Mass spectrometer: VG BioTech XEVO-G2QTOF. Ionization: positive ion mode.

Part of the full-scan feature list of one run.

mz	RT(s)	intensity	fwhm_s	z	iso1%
258.886	804	2.0e2	6	-	-
241.881	804	1.2e2	5	-	-
96.960	806	3.0e2	6	-	-
128.974	806	1.3e2	4	-	-
187.961	806	1.4e2	5	-	-
131.971	806	1.1e2	5	-	-
145.955	807	2.0e2	5	-	-
111.016	807	1.2e2	7	-	-
161.964	807	1.2e2	5	-	-
202.952	808	1.9e2	6	-	-
163.942	808	3.5e2	6	-	-
258.889	808	2.0e2	7	-	-
126.975	808	1.4e2	3	-	-
275.892	809	1.6e2	5	-	-
153.956	809	1.2e2	4	-	-
125.988	809	1.0e2	3	-	-
183.991	810	1.8e2	2	-	-
195.994	810	1.4e2	9	-	-
131.975	810	1.3e2	2	-	-
184.962	810	1.2e2	7	-	-
172.954	810	1.2e2	3	-	-
187.958	810	1.7e2	3	-	-
184.965	811	1.0e2	1	-	-
263.865	811	2.2e2	4	-	-
161.970	812	2.7e2	5	-	-
96.961	812	2.4e2	4	-	-
169.975	812	1.8e2	6	-	-
154.967	812	2.2e2	8	-	-
202.955	812	1.5e2	4	-	-
304.894	812	1.2e2	4	-	-
154.989	813	1.4e2	8	-	-
241.883	814	1.4e2	7	-	-
172.972	814	1.0e2	6	-	-
142.957	815	3.5e2	5	-	-
117.935	815	2.9e2	4	-	-
100.933	815	1.4e2	4	-	-
146.937	816	2.4e2	9	-	-
125.964	816	1.0e2	4	-	-
140.996	816	1.6e2	4	-	-
145.956	817	2.0e2	5	-	-
146.933	817	1.4e2	2	-	-
223.060	817	1.1e2	3	-	-
191.935	817	1.2e2	2	-	-
187.968	817	1.1e2	2	-	-
96.964	818	1.5e2	3	-	-
241.891	818	1.0e2	2	-	-
182.966	818	1.6e2	4	-	-
199.984	818	1.0e2	2	-	-
111.969	818	1.0e2	6	-	-
153.125	818	1.7e2	2	-	-
258.882	819	2.4e2	2	-	-
164.953	819	2.0e2	2	-	-
263.870	819	1.4e2	3	-	-
100.932	819	1.4e2	3	-	-
187.962	819	1.7e2	3	-	-
258.889	819	1.6e2	6	-	-
183.990	819	1.1e2	3	-	-
161.968	820	1.9e2	5	-	-
202.948	820	1.5e2	2	-	-
172.959	820	1.2e2	5	-	-
137.962	820	1.1e2	2	-	-
164.948	821	2.4e2	7	-	-
208.945	821	1.1e2	2	-	-
158.005	821	1.1e2	5	-	-
276.898	821	1.2e2	3	-	-
262.864	821	1.1e2	3	-	-
131.931	821	1.0e2	6	-	-
184.963	821	1.0e2	1	-	-
137.966	821	1.0e2	4	-	-
246.858	822	1.3e2	6	-	-
97.971	823	2.6e2	4	-	-
107.950	823	2.3e2	7	-	-
161.962	823	1.1e2	4	-	-
202.951	824	1.2e2	5	-	-
235.869	824	1.1e2	4	-	-
128.971	824	1.4e2	4	-	-
140.995	824	1.3e2	8	-	-
126.972	824	1.0e2	3	-	-
183.964	824	1.0e2	3	-	-
187.958	824	1.5e2	6	-	-
142.956	825	3.0e2	1	-	-
184.984	825	2.8e2	4	-	-
156.964	825	1.9e2	7	-	-
186.974	825	1.4e2	5	-	-
145.951	825	2.0e2	5	-	-
100.929	826	1.3e2	3	-	-
172.976	826	1.1e2	3	-	-
100.932	827	1.9e2	2	-	-
142.121	828	1.1e2	1	-	-
246.858	828	1.1e2	3	-	-
133.949	828	1.3e2	2	-	-
187.961	828	2.0e2	5	-	-
161.967	829	2.1e2	3	-	-
154.991	829	1.1e2	3	-	-
186.979	829	1.8e2	6	-	-
116.947	829	1.1e2	3	-	-
184.985	829	3.1e2	4	-	-
107.949	830	2.2e2	5	-	-
193.929	830	1.1e2	2	-	-
263.863	830	2.0e2	1	-	-
182.957	830	1.8e2	4	-	-
246.862	830	1.4e2	4	-	-
156.966	832	2.1e2	3	-	-
241.885	832	1.5e2	6	-	-
184.959	832	1.1e2	4	-	-
163.938	833	3.4e2	6	-	-
100.930	833	1.0e2	5	-	-
258.888	833	1.8e2	4	-	-
287.888	833	1.5e2	3	-	-
147.931	833	1.4e2	2	-	-
183.985	833	1.3e2	6	-	-
100.932	833	1.8e2	2	-	-
154.988	833	1.3e2	2	-	-
89.938	833	1.1e2	1	-	-
164.948	834	2.4e2	3	-	-
145.957	834	1.2e2	6	-	-
187.966	834	1.3e2	3	-	-
161.969	835	1.5e2	2	-	-
140.991	835	1.1e2	2	-	-
114.960	835	1.0e2	6	-	-
145.930	835	2.8e2	4	-	-
107.944	835	1.1e2	3	-	-
156.966	836	2.2e2	2	-	-
140.996	836	1.3e2	4	-	-
184.961	836	1.2e2	1	-	-
263.872	837	1.7e2	4	1	24
96.960	837	1.5e2	3	-	-
235.871	837	1.4e2	6	-	-
154.966	837	1.6e2	5	-	-
131.972	837	1.3e2	2	-	-
193.925	837	1.1e2	3	-	-
246.862	838	1.3e2	2	-	-
97.967	838	3.3e2	4	-	-
96.961	838	1.3e2	2	-	-
258.886	839	2.5e2	2	-	-
169.978	839	1.6e2	1	-	-
223.059	839	1.0e2	2	-	-
184.987	841	2.6e2	9	-	-
160.965	841	1.3e2	3	-	-
96.964	841	1.3e2	5	-	-
140.996	841	1.0e2	7	-	-
171.994	841	1.0e2	5	-	-
136.954	842	3.3e2	9	-	-
117.937	842	2.5e2	6	-	-
161.971	842	1.6e2	7	-	-
142.123	843	1.2e2	4	-	-
128.970	843	1.2e2	3	-	-
149.929	843	1.1e2	4	-	-
145.955	843	1.9e2	3	-	-
186.982	843	1.6e2	3	-	-
97.966	844	1.9e2	4	-	-
163.963	844	1.2e2	2	-	-
171.146	844	1.1e2	4	-	-
241.883	844	1.1e2	3	-	-
140.992	845	1.5e2	4	-	-
156.967	845	1.0e2	5	-	-
187.967	845	1.6e2	2	-	-
147.931	845	1.0e2	2	-	-
164.948	845	2.9e2	8	-	-
89.937	846	1.0e2	3	-	-
263.867	846	1.2e2	2	-	-
184.954	846	1.1e2	3	-	-
199.986	846	1.1e2	2	-	-
183.985	846	1.1e2	2	-	-
258.889	846	1.4e2	5	-	-
182.961	846	1.2e2	7	-	-
153.131	846	1.2e2	1	-	-
161.969	847	1.8e2	3	-	-
116.944	847	1.1e2	2	-	-
164.946	847	1.8e2	5	-	-
131.969	848	1.1e2	9	-	-
147.934	848	1.2e2	4	-	-
100.930	848	1.5e2	4	-	-
133.949	849	1.0e2	2	-	-
223.062	849	1.0e2	3	-	-
145.924	851	1.5e2	5	-	-
187.962	851	1.7e2	6	-	-
258.883	851	1.7e2	6	-	-
142.956	851	1.9e2	2	-	-
136.948	852	2.1e2	4	-	-
164.951	852	1.3e2	5	-	-
107.950	852	2.8e2	5	-	-
142.121	852	1.1e2	4	-	-
156.963	853	2.5e2	2	-	-
275.886	853	1.5e2	2	-	-
149.929	853	1.4e2	1	-	-
145.928	853	2.7e2	2	-	-
136.952	853	2.5e2	4	-	-
153.127	853	1.2e2	3	-	-
156.970	853	1.1e2	4	-	-
145.931	854	3.2e2	2	-	-
263.865	854	1.3e2	3	-	-
258.888	855	1.3e2	3	-	-
114.969	856	1.1e2	6	-	-
184.984	856	3.1e2	3	-	-
96.961	856	1.4e2	5	-	-
145.923	857	1.9e2	3	-	-
184.964	857	1.5e2	4	-	-
149.962	857	1.0e2	2	-	-
89.941	857	1.6e2	3	-	-
128.971	857	1.5e2	4	-	-
136.956	858	2.2e2	2	-	-
147.930	858	1.2e2	4	-	-
171.992	858	2.0e2	4	-	-
164.949	858	1.9e2	6	-	-
140.996	858	1.1e2	3	-	-
156.967	860	3.1e2	3	-	-
161.967	860	1.7e2	6	-	-
142.953	860	1.5e2	4	-	-
107.953	860	2.5e2	4	-	-
187.959	860	1.2e2	4	-	-
142.120	860	1.0e2	6	-	-
146.939	860	2.1e2	6	-	-
112.955	860	1.5e2	4	-	-
160.963	860	1.1e2	1	-	-
275.888	861	1.2e2	2	-	-
107.950	861	3.4e2	10	-	-
145.928	861	3.0e2	7	-	-
213.922	862	1.0e2	3	-	-
182.964	862	1.9e2	3	-	-
186.980	862	1.3e2	2	-	-
146.934	863	2.5e2	3	-	-
100.932	863	1.2e2	5	-	-
154.967	863	1.4e2	4	-	-
156.964	863	1.9e2	3	-	-
163.965	863	1.1e2	3	-	-
156.968	864	2.3e2	4	-	-
187.958	864	1.6e2	2	-	-
182.957	864	1.4e2	4	-	-
161.968	865	1.1e2	2	-	-
133.949	865	1.1e2	4	-	-
303.883	865	1.1e2	3	-	-
183.984	865	1.1e2	5	-	-
258.879	866	1.0e2	8	-	-
145.931	866	2.7e2	5	-	-
97.965	866	1.6e2	5	-	-
128.971	866	1.2e2	2	-	-
153.123	866	1.0e2	4	-	-
258.889	867	1.0e2	4	-	-
146.938	867	2.2e2	9	-	-
89.940	867	1.1e2	5	-	-
142.964	869	2.4e2	10	-	-
164.942	869	1.8e2	3	-	-
128.943	870	1.2e2	3	-	-
149.932	870	1.2e2	1	-	-
171.148	870	1.2e2	3	-	-
148.978	871	1.1e2	6	-	-
145.953	871	2.0e2	5	-	-
153.127	871	2.0e2	2	-	-
156.965	871	1.8e2	6	-	-
182.959	871	1.6e2	1	1	16
97.968	872	2.8e2	7	-	-
145.928	872	2.4e2	3	-	-
303.885	872	1.1e2	3	-	-
182.980	872	3.0e2	2	-	-
142.960	873	3.0e2	4	-	-
133.950	873	1.3e2	2	-	-
202.951	873	1.1e2	2	-	-
186.983	874	1.4e2	3	-	-
148.975	874	1.2e2	4	-	-
142.956	874	1.6e2	5	-	-
241.885	874	1.6e2	2	-	-
136.955	874	1.7e2	4	-	-
96.961	874	1.6e2	5	-	-
161.970	875	2.7e2	3	-	-
258.887	875	1.3e2	4	-	-
146.934	875	1.3e2	2	-	-
275.891	875	1.2e2	2	-	-
182.966	875	1.1e2	4	-	-
136.948	875	1.7e2	1	-	-
187.967	875	1.1e2	1	-	-
148.979	875	1.1e2	4	-	-
182.961	876	1.8e2	4	-	-
142.121	876	1.5e2	8	-	-
159.969	876	3.3e2	4	-	-
145.955	879	2.1e2	5	-	-
258.890	879	1.5e2	1	-	-
147.927	879	1.2e2	2	-	-
97.970	880	2.5e2	5	-	-
142.954	880	1.4e2	2	-	-
107.950	880	2.8e2	6	-	-
89.941	880	1.4e2	2	-	-
96.959	881	2.3e2	4	-	-
99.969	881	1.2e2	3	-	-
117.936	881	2.8e2	5	-	-
154.988	881	1.2e2	3	-	-
145.958	881	1.4e2	2	-	-
154.967	882	1.3e2	4	-	-
184.986	882	2.6e2	4	-	-
128.970	882	1.4e2	4	-	-
143.960	882	3.0e2	5	-	-
263.864	883	1.2e2	2	-	-
145.929	883	3.0e2	11	-	-
136.951	883	1.9e2	2	-	-
145.933	883	1.8e2	4	-	-
146.933	884	1.7e2	2	-	-
171.992	884	1.5e2	2	-	-
140.994	884	1.1e2	6	-	-
112.954	884	1.1e2	3	-	-
128.967	885	1.1e2	2	-	-
97.968	885	2.6e2	4	-	-
182.963	885	2.2e2	6	-	-
154.968	885	1.1e2	4	-	-
142.957	887	1.8e2	4	-	-
304.888	887	1.0e2	4	-	-
156.965	887	2.6e2	7	-	-
146.937	887	1.7e2	7	-	-
145.951	887	1.2e2	4	-	-
147.929	887	1.1e2	6	-	-
158.001	888	1.2e2	2	-	-
142.961	888	3.4e2	10	-	-
161.968	888	1.6e2	7	-	-
142.123	888	1.2e2	4	-	-
159.960	889	2.1e2	6	-	-
182.958	890	1.4e2	2	-	-
97.971	891	1.7e2	2	-	-
114.971	891	1.0e2	2	-	-
112.958	892	1.1e2	2	-	-
128.972	892	1.0e2	3	-	-
146.939	892	1.4e2	3	-	-
107.952	892	3.3e2	3	-	-
142.121	892	1.4e2	3	-	-
275.892	892	1.1e2	2	-	-
89.938	892	1.0e2	2	-	-
128.968	894	1.1e2	4	-	-
208.945	897	1.1e2	4	-	-
113.966	897	3.4e2	2	-	-
161.969	898	2.5e2	2	-	-
145.956	898	1.1e2	3	-	-
118.945	898	3.5e2	3	-	-
97.970	899	2.1e2	3	-	-
171.997	899	1.2e2	4	-	-
